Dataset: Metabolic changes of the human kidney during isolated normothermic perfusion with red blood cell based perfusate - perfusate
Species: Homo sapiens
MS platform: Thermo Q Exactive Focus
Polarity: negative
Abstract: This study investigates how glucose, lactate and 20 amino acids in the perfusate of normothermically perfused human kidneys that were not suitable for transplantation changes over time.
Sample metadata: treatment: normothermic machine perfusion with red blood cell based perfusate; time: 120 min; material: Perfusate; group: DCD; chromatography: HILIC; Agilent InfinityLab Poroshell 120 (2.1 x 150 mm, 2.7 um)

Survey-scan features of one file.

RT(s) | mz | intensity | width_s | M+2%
1161 | 270.889 | 4.2e4 | 62 | -
1161 | 79.956 | 3.0e4 | 4 | -
1164 | 119.001 | 3.8e4 | 3 | -
1164 | 123.902 | 1.2e5 | 531 | -
1164 | 285.919 | 6.1e4 | 69 | -
1164 | 436.059 | 1.0e5 | 151 | -
1164 | 119.070 | 4.3e4 | 6 | -
1164 | 125.900 | 3.9e4 | 6 | -
1165 | 174.899 | 5.1e4 | 56 | -
1165 | 76.970 | 9.8e4 | 3 | -
1166 | 123.022 | 7.5e4 | 246 | -
1166 | 125.900 | 4.3e4 | 8 | -
1167 | 119.000 | 4.4e4 | 3 | -
1168 | 119.070 | 4.5e4 | 4 | -
1168 | 132.030 | 3.4e4 | 71 | -
1169 | 167.057 | 1.8e5 | 293 | -
1169 | 96.977 | 1.4e5 | 19 | -
1170 | 119.069 | 4.9e4 | 5 | -
1171 | 96.977 | 1.2e5 | 2 | -
1171 | 76.970 | 1.2e5 | 8 | -
1171 | 119.000 | 4.2e4 | 7 | -
1172 | 272.063 | 1.1e5 | 102 | -
1172 | 79.956 | 3.0e4 | 3 | -
1175 | 119.001 | 4.2e4 | 5 | -
1177 | 125.900 | 3.7e4 | 7 | -
1178 | 119.070 | 4.2e4 | 6 | -
1180 | 109.041 | 1.7e5 | 138 | -
1180 | 288.082 | 1.2e5 | 98 | -
1181 | 125.900 | 3.8e4 | 6 | -
1182 | 96.977 | 1.5e5 | 17 | -
1182 | 168.050 | 1.4e5 | 210 | -
1183 | 232.979 | 1.5e5 | 160 | -
1183 | 368.082 | 1.3e5 | 155 | -
1183 | 147.946 | 4.3e4 | 155 | -
1183 | 76.970 | 1.1e5 | 5 | -
1184 | 79.956 | 3.2e4 | 2 | -
1185 | 119.070 | 4.3e4 | 8 | -
1185 | 76.970 | 1.2e5 | 5 | -
1186 | 348.934 | 4.5e4 | 79 | -
1186 | 125.900 | 4.5e4 | 9 | -
1188 | 100.986 | 1.5e5 | 81 | -
1188 | 229.119 | 7.7e4 | 90 | -
1188 | 187.072 | 3.3e4 | 91 | -
1188 | 186.077 | 9.4e4 | 121 | -
1189 | 220.971 | 7.1e4 | 97 | -
1190 | 222.968 | 3.2e4 | 85 | -
1190 | 76.970 | 1.2e5 | 2 | -
1191 | 79.956 | 3.2e4 | 8 | -
1192 | 76.970 | 1.2e5 | 2 | -
1192 | 140.986 | 6.4e4 | 31 | -
1194 | 76.970 | 1.2e5 | 3 | -
1194 | 248.989 | 4.0e4 | 68 | -
1196 | 96.977 | 1.4e5 | 6 | -
1196 | 76.970 | 1.2e5 | 3 | -
1199 | 119.000 | 4.1e4 | 14 | -
1199 | 96.977 | 1.4e5 | 2 | -
1199 | 125.900 | 4.1e4 | 10 | -
1200 | 557.150 | 4.2e4 | 118 | -
1201 | 76.970 | 1.2e5 | 3 | -
1202 | 125.900 | 4.1e4 | 4 | -
1202 | 76.970 | 1.2e5 | 3 | -
1204 | 125.900 | 4.3e4 | 5 | -
1206 | 76.970 | 1.2e5 | 4 | -
1206 | 555.154 | 2.3e5 | 161 | -
1206 | 249.987 | 3.7e4 | 74 | -
1209 | 96.977 | 1.4e5 | 3 | -
1210 | 125.900 | 3.6e4 | 10 | -
1213 | 76.970 | 1.3e5 | 5 | -
1213 | 154.947 | 1.2e5 | 171 | -
1214 | 96.985 | 4.2e4 | 229 | -
1214 | 96.977 | 1.5e5 | 2 | -
1215 | 76.970 | 1.3e5 | 3 | -
1217 | 292.115 | 4.3e4 | 80 | -
1217 | 96.977 | 1.5e5 | 2 | -
1217 | 157.976 | 5.3e4 | 214 | -
1218 | 244.961 | 7.2e4 | 222 | -
1218 | 313.931 | 6.9e4 | 88 | -
1218 | 118.999 | 3.5e4 | 7 | -
1219 | 76.970 | 1.3e5 | 4 | -
1219 | 140.986 | 5.0e4 | 4 | -
1219 | 125.900 | 3.6e4 | 5 | -
1220 | 173.957 | 1.1e5 | 186 | -
1220 | 119.071 | 3.0e4 | 4 | -
1221 | 96.977 | 1.5e5 | 6 | -
1221 | 76.970 | 1.4e5 | 6 | -
1222 | 151.026 | 1.3e5 | 209 | -
1222 | 100.986 | 1.7e5 | 187 | -
1222 | 125.900 | 3.1e4 | 3 | -
1223 | 79.956 | 2.9e4 | 3 | -
1224 | 237.950 | 1.3e5 | 102 | -
1224 | 236.953 | 1.0e5 | 105 | -
1224 | 556.156 | 6.4e4 | 155 | -
1224 | 119.000 | 3.6e4 | 7 | -
1225 | 140.986 | 5.8e4 | 11 | -
1225 | 125.900 | 3.6e4 | 4 | -
1227 | 96.977 | 1.5e5 | 4 | -
1229 | 96.977 | 1.5e5 | 2 | -
1229 | 95.980 | 2.5e5 | 232 | -
1229 | 125.900 | 3.7e4 | 5 | -
1229 | 214.022 | 4.1e4 | 107 | -
